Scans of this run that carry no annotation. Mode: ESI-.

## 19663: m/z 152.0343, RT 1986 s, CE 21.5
vs [over 70%]: 152.034
w [up to 10%]: 122.036	109.028	108.044	74.049

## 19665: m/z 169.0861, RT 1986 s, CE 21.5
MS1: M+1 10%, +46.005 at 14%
vs [over 70%]: 125.096
s [30 to 70%]: 169.086
m [10 to 30%]: 125.059
w [up to 10%]: 97.064	138.890	71.049	53.008	50.973

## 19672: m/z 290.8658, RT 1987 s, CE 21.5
vs [over 70%]: 258.876
m [10 to 30%]: 164.888
w [up to 10%]: 290.866	112.984	258.905

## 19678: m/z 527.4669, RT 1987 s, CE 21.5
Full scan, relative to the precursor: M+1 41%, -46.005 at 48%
vs [over 70%]: 527.466
w [up to 10%]: 435.421	71.050	71.046	212.911	91.020	241.913	112.984	116.988	75.995

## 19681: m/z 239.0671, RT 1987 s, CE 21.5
vs [over 70%]: 239.067
s [30 to 70%]: 206.942	195.139
m [10 to 30%]: 164.894	163.886	223.028
w [up to 10%]: 102.955	154.062	170.943	112.984

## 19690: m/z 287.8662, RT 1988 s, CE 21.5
vs [over 70%]: 255.876
m [10 to 30%]: 161.889
w [up to 10%]: 287.867	112.984	58.067

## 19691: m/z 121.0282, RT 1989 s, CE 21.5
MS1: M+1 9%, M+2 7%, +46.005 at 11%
vs [over 70%]: 121.028
w [up to 10%]: 94.028

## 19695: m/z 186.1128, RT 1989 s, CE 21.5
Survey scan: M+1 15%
vs [over 70%]: 186.113
s [30 to 70%]: 68.973	125.096
m [10 to 30%]: 158.892	142.897
w [up to 10%]: 68.978	112.984	129.055	55.005	121.896

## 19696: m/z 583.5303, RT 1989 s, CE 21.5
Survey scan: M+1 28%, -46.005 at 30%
vs [over 70%]: 583.529
w [up to 10%]: 91.021	491.483	133.067	115.920	93.131	93.016	65.075	104.896	149.888

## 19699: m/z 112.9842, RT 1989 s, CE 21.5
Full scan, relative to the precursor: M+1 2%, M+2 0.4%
vs [over 70%]: 68.994
w [up to 10%]: 112.984	59.049

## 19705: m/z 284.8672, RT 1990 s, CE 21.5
vs [over 70%]: 252.877
w [up to 10%]: 158.890	70.892	112.984	284.867	59.012	97.956

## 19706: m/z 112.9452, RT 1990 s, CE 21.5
vs [over 70%]: 68.994
w [up to 10%]: 59.049	57.033

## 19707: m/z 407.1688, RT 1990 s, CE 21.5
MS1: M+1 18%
vs [over 70%]: 112.984
m [10 to 30%]: 70.368
w [up to 10%]: 68.994	157.690	74.462	74.364	123.684	239.664	139.765	83.961

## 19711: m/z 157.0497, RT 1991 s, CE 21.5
vs [over 70%]: 113.925
s [30 to 70%]: 113.059	89.023	98.938
m [10 to 30%]: 157.049
w [up to 10%]: 111.008

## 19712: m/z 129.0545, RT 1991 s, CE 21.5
vs [over 70%]: 70.995
s [30 to 70%]: 85.028	61.987
m [10 to 30%]: 105.037

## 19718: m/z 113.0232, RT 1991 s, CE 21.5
vs [over 70%]: 68.994
w [up to 10%]: 59.049

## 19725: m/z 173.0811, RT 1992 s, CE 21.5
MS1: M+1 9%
vs [over 70%]: 173.081
s [30 to 70%]: 111.080
m [10 to 30%]: 112.984
w [up to 10%]: 78.953	127.112	155.886	156.893	129.091	76.957	59.012

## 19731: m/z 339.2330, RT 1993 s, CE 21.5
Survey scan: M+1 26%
vs [over 70%]: 339.233
w [up to 10%]: 163.111

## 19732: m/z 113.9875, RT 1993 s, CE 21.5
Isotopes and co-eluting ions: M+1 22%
vs [over 70%]: 68.994	69.998
m [10 to 30%]: 113.988
w [up to 10%]: 59.049	57.033

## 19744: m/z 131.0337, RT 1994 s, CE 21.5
vs [over 70%]: 87.043
s [30 to 70%]: 131.034	85.064
m [10 to 30%]: 99.924	113.925	101.044

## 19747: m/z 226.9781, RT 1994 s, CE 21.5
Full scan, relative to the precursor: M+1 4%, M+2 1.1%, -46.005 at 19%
vs [over 70%]: 112.984
w [up to 10%]: 68.994

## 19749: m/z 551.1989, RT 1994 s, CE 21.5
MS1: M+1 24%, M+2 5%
vs [over 70%]: 112.984
m [10 to 30%]: 68.994

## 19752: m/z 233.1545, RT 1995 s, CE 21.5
vs [over 70%]: 233.155
s [30 to 70%]: 138.999
m [10 to 30%]: 200.939	201.940	112.984
w [up to 10%]: 188.942	159.893	200.865	158.893	157.884

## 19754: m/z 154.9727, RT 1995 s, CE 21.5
vs [over 70%]: 112.984
m [10 to 30%]: 60.986	68.994	58.990
w [up to 10%]: 101.037	154.973	111.044

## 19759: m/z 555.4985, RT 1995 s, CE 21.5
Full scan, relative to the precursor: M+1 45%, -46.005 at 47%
vs [over 70%]: 555.498
w [up to 10%]: 463.450	91.020	133.032	173.920	93.017

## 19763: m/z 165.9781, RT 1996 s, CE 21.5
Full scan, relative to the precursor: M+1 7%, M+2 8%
vs [over 70%]: 165.978
w [up to 10%]: 134.006

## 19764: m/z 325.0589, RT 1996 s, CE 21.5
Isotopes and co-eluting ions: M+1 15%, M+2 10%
vs [over 70%]: 325.059
s [30 to 70%]: 162.025
m [10 to 30%]: 163.032
w [up to 10%]: 161.017	261.116	112.984	240.733

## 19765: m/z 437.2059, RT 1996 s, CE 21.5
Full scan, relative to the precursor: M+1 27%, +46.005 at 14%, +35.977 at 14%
vs [over 70%]: 112.984
w [up to 10%]: 68.994

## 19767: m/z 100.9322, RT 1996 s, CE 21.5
vs [over 70%]: 100.932
w [up to 10%]: 57.033

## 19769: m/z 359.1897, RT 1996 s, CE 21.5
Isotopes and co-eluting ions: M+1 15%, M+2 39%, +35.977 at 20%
vs [over 70%]: 233.166
s [30 to 70%]: 112.984	222.878
m [10 to 30%]: 295.180	73.884	273.833	268.735

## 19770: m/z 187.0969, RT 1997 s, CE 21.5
vs [over 70%]: 187.097
s [30 to 70%]: 125.096	159.893
m [10 to 30%]: 158.892	143.898	142.897
w [up to 10%]: 99.924	116.927	115.919	59.012

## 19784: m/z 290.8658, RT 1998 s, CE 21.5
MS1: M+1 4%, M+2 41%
vs [over 70%]: 258.876
m [10 to 30%]: 164.888
w [up to 10%]: 290.866	112.984	258.904	167.080

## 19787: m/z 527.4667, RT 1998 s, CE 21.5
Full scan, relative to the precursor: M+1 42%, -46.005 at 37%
vs [over 70%]: 527.466
w [up to 10%]: 212.910	435.421	241.913	91.020	93.016	199.849	227.120	197.922	115.919

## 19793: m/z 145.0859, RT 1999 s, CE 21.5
vs [over 70%]: 115.919
s [30 to 70%]: 101.059	100.932	83.049	145.086
m [10 to 30%]: 116.919	99.080

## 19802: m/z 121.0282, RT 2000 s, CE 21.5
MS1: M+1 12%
vs [over 70%]: 121.028
m [10 to 30%]: 70.292
w [up to 10%]: 70.296	61.987	94.029	54.590	83.380	97.845

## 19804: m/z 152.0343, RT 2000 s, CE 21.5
vs [over 70%]: 152.034
w [up to 10%]: 71.008	71.012	122.036	112.985	84.105

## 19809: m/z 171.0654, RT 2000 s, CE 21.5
vs [over 70%]: 112.984
s [30 to 70%]: 127.075	76.956	171.065
m [10 to 30%]: 74.960
w [up to 10%]: 117.007	68.994	102.955	168.979	91.043

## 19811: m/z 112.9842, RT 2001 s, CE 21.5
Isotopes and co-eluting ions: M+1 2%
vs [over 70%]: 68.994
w [up to 10%]: 112.984	59.049

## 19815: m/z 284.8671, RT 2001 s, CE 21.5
vs [over 70%]: 252.877
m [10 to 30%]: 158.889
w [up to 10%]: 112.984	284.866	160.080	237.899	100.963

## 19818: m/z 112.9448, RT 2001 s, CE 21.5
vs [over 70%]: 68.994
w [up to 10%]: 59.049	57.033

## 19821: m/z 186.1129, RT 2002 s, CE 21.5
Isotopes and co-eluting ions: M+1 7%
vs [over 70%]: 186.113
s [30 to 70%]: 125.096
m [10 to 30%]: 158.892	142.897	70.978
w [up to 10%]: 112.984	142.095	58.954

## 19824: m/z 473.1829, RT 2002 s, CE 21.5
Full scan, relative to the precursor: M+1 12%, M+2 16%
vs [over 70%]: 112.984	68.977	68.973
w [up to 10%]: 336.067	168.952	75.908

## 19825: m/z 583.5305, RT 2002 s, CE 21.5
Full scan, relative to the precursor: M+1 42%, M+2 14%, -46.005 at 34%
vs [over 70%]: 583.529
w [up to 10%]: 91.020	133.068	491.483	277.076	82.117	461.179	69.908	112.984	70.897

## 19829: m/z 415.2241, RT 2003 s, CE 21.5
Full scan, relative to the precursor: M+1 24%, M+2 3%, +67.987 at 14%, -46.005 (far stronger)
vs [over 70%]: 70.502
m [10 to 30%]: 112.984	223.505	180.940	91.307	351.493	398.580	136.958	76.245	67.645

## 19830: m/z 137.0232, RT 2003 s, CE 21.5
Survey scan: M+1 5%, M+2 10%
vs [over 70%]: 93.033	137.023
m [10 to 30%]: 108.020	93.044

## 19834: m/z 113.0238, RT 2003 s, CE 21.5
vs [over 70%]: 68.994
w [up to 10%]: 59.049

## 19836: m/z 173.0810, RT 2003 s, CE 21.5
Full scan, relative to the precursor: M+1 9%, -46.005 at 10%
vs [over 70%]: 173.081
s [30 to 70%]: 111.080
m [10 to 30%]: 70.946	112.984	59.012
w [up to 10%]: 78.953	156.894	57.033	129.091	127.112

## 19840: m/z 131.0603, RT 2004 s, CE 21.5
vs [over 70%]: 131.061
m [10 to 30%]: 87.044
w [up to 10%]: 85.064	113.925	99.925	121.122

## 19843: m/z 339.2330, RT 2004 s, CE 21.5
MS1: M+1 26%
vs [over 70%]: 339.233
w [up to 10%]: 163.111

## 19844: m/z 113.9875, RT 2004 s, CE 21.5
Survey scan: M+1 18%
vs [over 70%]: 68.994	69.998
m [10 to 30%]: 113.988
w [up to 10%]: 59.049	57.033	70.028

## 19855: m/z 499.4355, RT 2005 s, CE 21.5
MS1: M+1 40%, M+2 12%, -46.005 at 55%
vs [over 70%]: 499.435
w [up to 10%]: 112.984	407.388	91.020	143.919	475.963	93.016	248.752	79.076	151.891

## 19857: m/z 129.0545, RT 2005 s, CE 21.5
vs [over 70%]: 85.028
s [30 to 70%]: 61.987
m [10 to 30%]: 101.023

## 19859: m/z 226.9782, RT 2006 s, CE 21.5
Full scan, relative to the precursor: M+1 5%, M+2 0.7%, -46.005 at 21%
vs [over 70%]: 112.984
w [up to 10%]: 68.994

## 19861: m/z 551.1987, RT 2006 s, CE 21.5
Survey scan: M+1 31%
vs [over 70%]: 112.984
w [up to 10%]: 68.994

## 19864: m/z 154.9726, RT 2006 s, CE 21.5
vs [over 70%]: 112.984
m [10 to 30%]: 60.986	68.994	58.990
w [up to 10%]: 154.973	101.037	111.044

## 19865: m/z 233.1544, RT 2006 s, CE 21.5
vs [over 70%]: 233.152
s [30 to 70%]: 138.999
m [10 to 30%]: 201.940	200.939	112.984
w [up to 10%]: 188.942	159.893	200.866	158.885	157.884

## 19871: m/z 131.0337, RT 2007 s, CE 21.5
vs [over 70%]: 87.044
s [30 to 70%]: 131.034	85.064	113.925

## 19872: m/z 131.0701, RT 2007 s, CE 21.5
vs [over 70%]: 87.044	131.070
s [30 to 70%]: 85.064	113.925
m [10 to 30%]: 99.924	113.023	56.047	56.967

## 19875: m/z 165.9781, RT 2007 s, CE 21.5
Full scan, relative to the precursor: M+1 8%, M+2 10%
vs [over 70%]: 165.978
w [up to 10%]: 134.006	57.975

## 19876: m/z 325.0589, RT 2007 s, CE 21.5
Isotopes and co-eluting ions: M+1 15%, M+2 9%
vs [over 70%]: 325.059
m [10 to 30%]: 162.025	163.033
w [up to 10%]: 161.017	293.088	218.067	241.732

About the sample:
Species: Solanum lycopersicum
MS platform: Thermo Q Exactive Plus Orbitrap
Preparation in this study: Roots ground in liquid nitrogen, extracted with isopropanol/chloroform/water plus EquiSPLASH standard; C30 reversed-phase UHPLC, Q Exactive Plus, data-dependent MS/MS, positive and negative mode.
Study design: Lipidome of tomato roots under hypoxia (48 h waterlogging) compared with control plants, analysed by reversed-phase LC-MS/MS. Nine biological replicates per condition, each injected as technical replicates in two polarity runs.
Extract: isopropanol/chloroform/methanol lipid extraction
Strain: Moneymaker
Material: roots
Treatment: control (no waterlogging)
Method: C30 reversed phase, negative mode
Title: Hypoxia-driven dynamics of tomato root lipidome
